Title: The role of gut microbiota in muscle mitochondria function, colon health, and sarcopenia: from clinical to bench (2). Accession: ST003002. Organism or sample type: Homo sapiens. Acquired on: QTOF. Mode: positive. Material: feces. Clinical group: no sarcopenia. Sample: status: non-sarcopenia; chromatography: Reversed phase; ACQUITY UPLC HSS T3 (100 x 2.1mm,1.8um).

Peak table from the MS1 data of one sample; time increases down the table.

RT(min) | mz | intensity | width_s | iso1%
1.11 | 173.165 | 4.1e2 | 3 | -
1.11 | 212.176 | 2.9e2 | 2 | -
1.12 | 200.175 | 1.1e3 | 3 | -
1.12 | 175.108 | 1.0e3 | 3 | -
1.12 | 189.125 | 9.6e2 | 3 | -
1.12 | 120.080 | 3.9e2 | 2 | -
1.12 | 80.050 | 1.1e3 | 3 | -
1.12 | 133.032 | 1.1e3 | 2 | -
1.12 | 197.128 | 7.4e2 | 5 | -
1.12 | 78.035 | 6.6e2 | 2 | -
1.12 | 203.139 | 6.2e2 | 3 | -
1.12 | 224.129 | 6.0e2 | 4 | -
1.12 | 110.035 | 5.9e2 | 2 | -
1.12 | 202.107 | 5.5e2 | 3 | -
1.12 | 170.081 | 5.4e2 | 6 | -
1.12 | 116.071 | 5.0e2 | 8 | -
1.12 | 199.109 | 5.0e2 | 2 | -
1.12 | 246.143 | 4.1e2 | 3 | -
1.12 | 274.140 | 4.1e2 | 6 | -
1.12 | 102.055 | 4.0e2 | 5 | -
1.12 | 157.133 | 4.0e2 | 4 | -
1.12 | 231.145 | 3.9e2 | 3 | -
1.12 | 176.129 | 3.5e2 | 2 | -
1.12 | 135.091 | 3.1e2 | 2 | -
1.13 | 123.044 | 1.1e3 | 2 | -
1.13 | 210.112 | 8.9e2 | 5 | -
1.13 | 289.139 | 8.8e2 | 2 | -
1.13 | 212.091 | 7.6e2 | 4 | -
1.13 | 195.114 | 7.5e2 | 3 | -
1.13 | 233.149 | 7.2e2 | 3 | -
1.13 | 224.092 | 6.9e2 | 11 | -
1.13 | 112.051 | 6.7e2 | 5 | -
1.13 | 200.101 | 6.4e2 | 3 | -
1.13 | 243.134 | 6.2e2 | 8 | -
1.13 | 296.098 | 6.1e2 | 3 | -
1.13 | 154.087 | 5.8e2 | 5 | -
1.13 | 203.175 | 5.7e2 | 5 | -
1.13 | 246.180 | 5.5e2 | 5 | -
1.13 | 235.118 | 4.8e2 | 4 | -
1.13 | 256.119 | 4.8e2 | 6 | -
1.13 | 94.041 | 4.4e2 | 10 | -
1.13 | 255.134 | 4.3e2 | 3 | -
1.13 | 282.119 | 4.0e2 | 8 | -
1.13 | 311.121 | 3.8e2 | 2 | -
1.13 | 302.133 | 3.6e2 | 3 | -
1.14 | 241.155 | 7.3e2 | 7 | -
1.14 | 133.060 | 7.0e2 | 3 | -
1.14 | 258.098 | 5.8e2 | 2 | -
1.14 | 207.113 | 5.1e2 | 5 | -
1.14 | 130.050 | 4.7e2 | 4 | -
1.14 | 178.986 | 4.5e2 | 14 | -
1.14 | 201.124 | 4.4e2 | 5 | -
1.14 | 348.175 | 3.6e2 | 2 | -
1.14 | 197.093 | 3.6e2 | 3 | -
1.15 | 113.033 | 8.7e2 | 2 | -
1.15 | 146.044 | 4.6e2 | 2 | -
1.15 | 269.153 | 3.5e2 | 2 | -
1.16 | 229.118 | 8.9e2 | 5 | -
1.16 | 84.045 | 5.7e2 | 8 | -
1.16 | 330.155 | 5.2e2 | 5 | -
1.16 | 211.144 | 4.3e2 | 6 | -
1.16 | 211.110 | 3.0e2 | 4 | -
1.17 | 244.177 | 9.9e2 | 4 | -
1.17 | 237.086 | 9.0e2 | 3 | -
1.17 | 267.143 | 8.0e2 | 4 | -
1.17 | 77.039 | 7.9e2 | 3 | -
1.17 | 247.129 | 7.8e2 | 5 | -
1.17 | 237.124 | 5.6e2 | 10 | -
1.17 | 148.061 | 5.6e2 | 7 | -
1.17 | 269.112 | 4.2e2 | 3 | -
1.17 | 337.147 | 3.8e2 | 2 | -
1.17 | 163.009 | 3.8e2 | 2 | -
1.17 | 199.144 | 3.2e2 | 3 | -
1.17 | 245.203 | 2.8e2 | 4 | -
1.18 | 76.076 | 8.5e2 | 4 | -
1.18 | 216.053 | 5.9e2 | 2 | -
1.18 | 58.065 | 5.0e2 | 2 | -
1.18 | 151.123 | 4.5e2 | 5 | -
1.19 | 425.191 | 7.5e2 | 5 | -
1.19 | 103.123 | 6.0e2 | 4 | -
1.19 | 272.123 | 4.3e2 | 2 | -
1.19 | 241.119 | 3.7e2 | 6 | -
1.19 | 261.143 | 2.9e2 | 3 | -
1.19 | 283.128 | 2.8e2 | 5 | -
1.20 | 305.055 | 6.0e2 | 3 | -
1.20 | 266.186 | 2.9e2 | 2 | -
1.20 | 184.096 | 2.6e2 | 2 | -
1.21 | 176.066 | 5.7e2 | 2 | -
1.21 | 218.139 | 4.5e2 | 3 | -
1.21 | 308.084 | 3.9e2 | 3 | -
1.22 | 186.076 | 4.5e2 | 2 | -
1.22 | 157.134 | 4.4e2 | 4 | -
1.22 | 181.132 | 4.2e2 | 4 | -
1.22 | 228.087 | 3.8e2 | 3 | -
1.22 | 292.101 | 3.1e2 | 3 | -
1.22 | 253.118 | 4.8e2 | 13 | -
1.22 | 342.155 | 4.0e2 | 16 | -
1.22 | 87.044 | 4.0e2 | 3 | -
1.23 | 198.160 | 5.6e2 | 6 | -
1.23 | 190.144 | 4.9e2 | 6 | -
1.23 | 163.123 | 4.9e2 | 9 | -
1.23 | 133.032 | 4.3e2 | 2 | -
1.23 | 198.075 | 3.8e2 | 9 | -
1.24 | 174.124 | 1.1e3 | 7 | -
1.24 | 234.134 | 8.9e2 | 11 | -
1.24 | 288.145 | 6.8e2 | 5 | -
1.24 | 202.033 | 6.0e2 | 4 | -
1.24 | 167.023 | 5.8e2 | 3 | -
1.24 | 283.057 | 5.6e2 | 3 | -
1.24 | 113.994 | 5.0e2 | 3 | -
1.24 | 221.027 | 5.0e2 | 3 | -
1.24 | 213.124 | 4.7e2 | 19 | -
1.24 | 194.080 | 4.7e2 | 11 | -
1.24 | 219.047 | 4.5e2 | 4 | -
1.24 | 186.055 | 4.2e2 | 3 | -
1.24 | 231.967 | 4.1e2 | 3 | -
1.24 | 281.111 | 3.7e2 | 4 | -
1.25 | 209.129 | 8.1e2 | 11 | -
1.25 | 346.197 | 7.9e2 | 4 | -
1.25 | 149.046 | 6.0e2 | 3 | -
1.25 | 225.123 | 5.7e2 | 8 | -
1.25 | 238.107 | 5.4e2 | 8 | -
1.25 | 234.995 | 5.1e2 | 3 | -
1.25 | 178.089 | 4.4e2 | 3 | -
1.25 | 294.154 | 4.0e2 | 10 | -
1.25 | 395.180 | 3.9e2 | 3 | -
1.25 | 65.994 | 3.7e2 | 2 | -
1.25 | 292.140 | 2.9e2 | 4 | -
1.26 | 204.123 | 1.1e3 | 5 | -
1.26 | 217.155 | 8.2e2 | 4 | -
1.26 | 431.140 | 6.8e2 | 3 | -
1.26 | 206.082 | 4.6e2 | 4 | -
1.26 | 137.107 | 4.5e2 | 4 | -
1.26 | 416.213 | 4.1e2 | 3 | -
1.26 | 141.989 | 3.4e2 | 2 | -
1.26 | 324.144 | 3.3e2 | 6 | -
1.26 | 110.975 | 3.3e2 | 4 | -
1.27 | 222.112 | 1.0e3 | 7 | -
1.27 | 269.113 | 7.9e2 | 5 | -
1.27 | 264.144 | 7.8e2 | 6 | -
1.27 | 208.097 | 5.5e2 | 18 | -
1.27 | 198.112 | 4.9e2 | 6 | -
1.27 | 96.044 | 4.5e2 | 3 | -
1.27 | 269.150 | 3.3e2 | 5 | -
1.27 | 211.109 | 3.3e2 | 4 | -
1.27 | 252.123 | 3.3e2 | 5 | -
1.27 | 257.978 | 3.2e2 | 3 | -
1.27 | 382.150 | 3.0e2 | 2 | -
1.27 | 201.102 | 7.9e2 | 6 | -
1.27 | 251.074 | 5.3e2 | 2 | -
1.27 | 192.018 | 4.8e2 | 3 | -
1.27 | 270.134 | 4.7e2 | 8 | -
1.27 | 193.098 | 3.8e2 | 6 | -
1.27 | 427.229 | 3.5e2 | 2 | -
1.27 | 204.102 | 3.3e2 | 8 | -
1.27 | 409.195 | 3.1e2 | 2 | -
1.28 | 200.092 | 8.1e2 | 3 | -
1.28 | 267.056 | 6.8e2 | 4 | -
1.28 | 377.191 | 6.1e2 | 5 | -
1.28 | 204.008 | 4.7e2 | 3 | -
1.28 | 82.015 | 4.7e2 | 2 | -
1.28 | 242.109 | 4.7e2 | 6 | -
1.28 | 247.049 | 4.2e2 | 2 | -
1.28 | 91.055 | 3.8e2 | 4 | -
1.28 | 223.108 | 3.8e2 | 2 | -
1.28 | 73.066 | 3.3e2 | 3 | -
1.28 | 85.030 | 3.0e2 | 7 | -
1.29 | 173.066 | 8.5e2 | 3 | -
1.29 | 56.966 | 4.7e2 | 22 | -
1.29 | 159.029 | 4.2e2 | 3 | -
1.29 | 150.037 | 2.7e2 | 3 | -
1.29 | 246.018 | 2.5e2 | 3 | -
1.30 | 255.171 | 9.0e2 | 4 | -
1.30 | 74.061 | 8.7e2 | 4 | -
1.30 | 270.095 | 3.8e2 | 5 | -
1.30 | 110.035 | 3.7e2 | 2 | -
1.32 | 203.139 | 6.1e2 | 9 | -
1.32 | 258.992 | 3.6e2 | 6 | -
1.32 | 208.133 | 5.1e2 | 12 | -
1.32 | 306.080 | 4.8e2 | 3 | -
1.33 | 111.984 | 3.4e2 | 5 | -
1.34 | 190.988 | 3.8e2 | 5 | -
1.34 | 114.091 | 3.6e2 | 6 | -
1.35 | 132.958 | 3.4e2 | 5 | -
1.36 | 98.060 | 9.2e2 | 5 | -
1.36 | 221.128 | 4.2e2 | 13 | -
1.36 | 142.954 | 3.2e2 | 13 | -
1.36 | 166.134 | 3.2e2 | 4 | -
1.36 | 282.124 | 3.1e2 | 4 | -
1.37 | 200.129 | 5.1e2 | 6 | -
1.37 | 264.109 | 4.3e2 | 5 | -
1.37 | 230.103 | 5.9e2 | 6 | -
1.37 | 240.123 | 5.0e2 | 14 | -
1.37 | 227.141 | 3.2e2 | 3 | -
1.38 | 234.098 | 7.4e2 | 5 | -
1.38 | 251.101 | 3.6e2 | 6 | -
1.38 | 494.208 | 3.4e2 | 3 | -
1.38 | 252.084 | 3.2e2 | 4 | -
1.39 | 111.044 | 9.9e2 | 8 | -
1.39 | 239.103 | 4.6e2 | 17 | -
